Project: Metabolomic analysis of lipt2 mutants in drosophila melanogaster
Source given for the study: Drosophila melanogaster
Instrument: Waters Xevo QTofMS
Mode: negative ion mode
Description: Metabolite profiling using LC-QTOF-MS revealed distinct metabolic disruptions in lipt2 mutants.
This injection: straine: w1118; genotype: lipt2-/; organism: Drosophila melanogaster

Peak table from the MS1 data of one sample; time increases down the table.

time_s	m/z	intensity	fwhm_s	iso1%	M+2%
716	128.956	3.7e1	6	-	-
718	157.994	2.9e1	26	-	-
722	132.943	3.1e1	8	-	-
723	181.071	3.2e1	6	-	-
725	158.991	4.0e1	11	-	-
727	240.123	3.5e1	6	-	-
728	170.082	8.8e1	4	-	-
730	192.064	5.7e1	5	-	-
743	198.112	4.6e1	5	-	-
745	181.071	3.0e1	19	-	-
747	766.114	3.4e1	4	-	-
749	187.095	3.8e1	4	-	-
750	187.099	4.9e1	6	-	-
750	72.944	3.3e1	88	-	-
753	217.049	3.1e1	18	-	-
755	135.044	4.2e2	5	10	-
757	181.070	3.1e1	10	-	-
760	128.960	3.7e1	8	-	-
762	142.021	2.9e1	19	-	-
763	101.024	5.7e1	5	-	-
763	272.116	5.6e1	6	-	-
767	155.070	5.1e1	7	-	-
769	168.102	3.0e1	5	-	-
770	242.143	4.7e1	6	-	-
771	158.989	5.0e1	73	-	-
771	181.067	3.2e1	8	-	-
775	142.974	1.3e2	405	-	-
778	157.993	3.2e1	36	-	-
780	128.957	4.2e1	36	-	-
783	235.057	4.9e1	6	-	-
784	235.062	5.0e1	6	-	-
785	186.113	4.7e1	7	-	-
788	240.125	3.8e1	5	-	-
789	171.101	8.2e1	6	-	-
789	217.046	3.0e1	6	-	-
790	128.961	4.1e1	16	-	-
790	115.073	3.8e1	8	-	-
791	168.987	4.3e2	6	-	-
791	212.977	4.2e2	4	-	-
791	115.076	3.4e1	6	-	-
